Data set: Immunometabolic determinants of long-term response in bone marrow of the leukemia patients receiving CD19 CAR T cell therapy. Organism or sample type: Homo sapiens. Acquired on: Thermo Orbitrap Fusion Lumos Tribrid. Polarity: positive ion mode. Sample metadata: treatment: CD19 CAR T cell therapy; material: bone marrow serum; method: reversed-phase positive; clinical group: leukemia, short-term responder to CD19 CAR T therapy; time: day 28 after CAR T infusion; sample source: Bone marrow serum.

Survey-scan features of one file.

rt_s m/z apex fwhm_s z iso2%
361 993.3041 1.1e6 2 1 -
361 993.9058 9.7e5 2 - -
361 181.0609 9.5e5 3 - -
361 181.0836 8.7e5 2 - -
361 994.1065 7.3e5 2 - -
361 261.1445 4.5e6 2 1 -
361 827.9221 4.4e6 2 3 -
361 709.6487 2.0e6 2 1 -
361 621.4444 1.4e6 2 - -
361 993.7054 1.3e6 2 - -
362 126.1364 9.6e5 6 - -
363 190.9931 5.5e6 74 - -
363 130.1590 3.4e6 3 - -
363 113.9637 2.3e6 34 - -
363 130.0079 1.4e6 9 - -
363 140.9820 1.3e6 6 - -
363 143.0396 1.2e6 7 - -
363 128.9508 1.2e6 8 - -
363 130.9664 7.4e5 25 - -
364 164.9941 8.8e5 64 1 -
364 162.9982 4.5e6 23 - -
365 141.9586 8.4e5 15 - -
366 131.1623 7.2e5 9 - -
367 246.1701 2.8e6 3 1 -
368 283.1752 2.3e6 3 1 -
368 300.2015 1.8e6 3 1 -
368 305.1573 9.9e5 2 1 -
369 188.0707 4.7e6 2 1 -
369 316.2120 4.6e6 2 1 -
369 146.0600 6.7e5 2 - -
369 295.1291 2.7e6 2 1 -
369 143.0395 1.2e6 5 - -
370 145.0352 8.6e5 32 - -
371 246.1701 4.3e6 2 1 -
372 300.1992 2.0e6 3 2 -
372 333.1446 9.6e5 2 - -
372 328.1604 8.8e5 3 - -
372 599.3907 8.6e5 3 1 -
372 190.0500 8.5e5 3 - -
372 584.3173 1.1e6 3 - -
372 584.1167 7.5e5 3 - -
373 715.5623 6.9e5 3 - -
375 572.7122 5.7e6 2 1 -
375 572.9125 5.1e6 2 - -
375 572.5115 3.7e6 2 1 -
375 573.1129 3.2e6 2 - -
375 715.6380 3.0e6 2 2 -
375 715.8885 2.9e6 2 - -
375 573.3131 1.8e6 3 - -
375 715.3875 1.8e6 2 1 -
376 704.1581 3.8e6 2 - -
376 703.9574 3.7e6 3 1 -
376 704.3584 2.7e6 3 - -
376 879.9449 2.4e6 3 1 -
376 879.6941 2.1e6 3 2 -
376 703.7570 2.0e6 2 1 -
376 704.5585 1.9e6 3 - -
376 879.4436 1.1e6 3 1 -
377 344.2279 3.7e6 2 1 -
377 196.0848 3.1e6 2 - -
377 138.0662 2.1e6 2 - -
377 327.2015 1.8e6 2 - -
377 143.0396 1.3e6 30 - -
377 128.9507 1.3e6 9 - -
377 126.1364 1.1e6 3 - -
377 344.0469 1.1e6 2 - -
377 293.0364 1.0e6 2 - -
377 167.0528 1.0e6 2 - -
377 349.1834 8.7e5 2 - -
377 539.2697 5.0e6 2 2 -
377 197.1282 2.1e6 3 - -
377 130.0079 1.3e6 16 - -
377 138.9860 1.0e6 6 - -
377 114.0913 9.8e5 2 - -
377 576.2749 9.2e5 2 - -
378 234.1338 1.5e6 3 - -
378 741.3701 6.9e5 2 - -
378 128.9507 1.1e6 3 - -
379 358.2072 1.6e6 2 - -
379 423.5058 1.5e6 3 3 -
379 614.7813 1.4e6 3 2 -
379 508.6673 1.2e6 2 - -
379 634.7547 1.1e6 3 2 -
379 508.8679 9.8e5 2 - -
379 415.5123 9.1e5 3 3 -
379 145.0352 8.7e5 11 - -
379 420.5007 7.9e5 2 3 -
379 508.4665 7.5e5 2 - -
380 537.8806 1.3e6 2 - -
380 263.1390 1.1e6 2 1 -
380 216.0135 1.0e6 5 - -
380 295.0062 8.0e5 5 - -
380 1020.5090 8.0e5 2 - -
381 768.8494 5.6e6 2 2 -
381 538.0811 2.0e6 2 - -
381 538.2817 1.1e6 2 - -
381 672.3496 8.4e5 2 - -
381 280.1543 2.7e6 2 - -
381 372.1863 2.2e6 2 1 -
381 377.1421 1.1e6 2 - -
381 125.0597 1.0e6 2 - -
382 248.2221 2.1e6 2 - -
382 169.9773 9.1e5 57 - -
382 655.8764 8.1e5 2 - -
382 437.9213 1.3e6 2 - -
382 128.9507 1.3e6 7 - -
383 180.0655 3.0e6 2 - -
383 118.0650 1.3e6 2 - -
383 120.0236 6.8e5 14 - -
384 489.2232 4.2e6 3 3 -
384 755.2885 3.6e6 4 - -
384 469.3541 2.0e6 3 - -
384 744.3220 4.9e6 2 2 -
384 393.2096 3.6e6 2 - -
384 501.8720 2.9e6 2 - -
384 239.1028 2.8e6 3 - -
384 231.3549 2.7e6 3 - -
384 940.7566 2.6e6 3 - -
384 104.5243 1.9e6 3 - -
384 235.6776 1.9e6 5 - -
384 234.6864 1.8e6 3 - -
384 506.8607 1.5e6 4 - -
384 143.0340 8.1e5 5 - -
385 178.2875 3.7e6 3 - -
385 388.2542 2.4e6 3 - -
385 503.8622 1.6e6 3 - -
385 104.5258 1.2e6 3 - -
386 287.1002 5.9e6 2 - -
386 130.0498 2.7e6 3 - -
386 126.1364 1.1e6 14 - -
386 138.9859 9.5e5 2 - -
387 402.2331 1.8e6 2 - -
387 160.1332 1.7e6 2 - -
387 608.6424 1.2e6 2 3 -
387 149.9665 9.3e5 46 - -
387 114.1277 7.6e5 2 - -
389 125.9862 1.3e6 5 - -
389 140.9820 7.4e5 10 - -
389 212.1182 7.2e5 2 - -
389 122.0964 6.8e5 22 - -
389 137.9871 1.4e6 29 - -
389 128.9507 1.2e6 2 - -
389 319.1653 1.1e6 2 - -
390 416.2126 1.9e6 3 1 -
390 111.0201 6.7e5 7 - -
390 539.5577 5.5e6 2 3 -
390 819.8226 3.3e6 2 2 -
390 552.2067 1.9e6 2 3 -
390 839.7957 1.9e6 2 2 -
390 560.2001 1.6e6 2 3 -
390 557.1948 1.1e6 2 3 -
390 827.8059 8.9e5 3 2 -
390 835.2881 8.2e5 2 2 -
390 546.8812 7.6e5 2 - -
390 547.5453 7.4e5 2 3 -
391 432.2803 4.5e6 3 1 -
391 840.7586 3.0e6 2 3 -
391 415.2540 9.5e5 3 1 -
392 128.9507 1.1e6 3 - -
392 773.3142 4.2e6 3 2 -
392 202.2166 3.3e6 3 1 -
392 215.1254 1.7e6 5 1 -
392 443.2501 1.4e6 3 - -
393 279.1703 2.1e6 2 1 -
393 988.4989 1.8e6 2 2 -
393 712.0152 1.4e6 2 - -
393 988.2489 9.7e5 3 2 -
393 126.1364 9.4e5 9 - -
393 711.8480 7.8e5 3 3 -
394 446.2597 2.5e6 2 1 -
394 200.2009 1.6e6 4 1 -
394 130.0079 1.2e6 3 - -
394 539.2744 1.1e6 2 - -
394 539.0238 8.4e5 2 2 -
394 1053.2622 1.9e6 2 - -
394 125.9862 1.5e6 11 - -
394 1053.7637 1.2e6 2 - -
394 759.8440 9.0e5 2 2 -
394 602.0100 8.1e5 2 - -
394 130.9664 7.2e5 56 - -
395 842.8115 5.7e6 2 1 -
395 702.8454 4.8e6 2 - -
395 843.0120 4.3e6 2 - -
395 842.6113 4.2e6 2 1 -
395 702.1774 3.8e6 2 1 -
395 543.3032 3.5e6 2 2 -
395 843.2126 2.9e6 2 - -
395 842.4108 2.0e6 2 - -
395 843.4126 1.7e6 2 - -
395 602.2967 1.4e6 2 - -
395 1053.0118 1.3e6 2 2 -
395 602.4397 1.2e6 2 - -
395 602.1534 1.2e6 2 - -
395 602.5836 1.1e6 2 - -
395 602.7261 7.4e5 2 - -
396 123.0804 7.0e5 10 - -
396 460.2388 2.5e6 3 1 -
396 231.1495 1.1e6 2 1 -
397 113.9636 2.2e6 16 - -
397 141.9586 8.3e5 54 - -
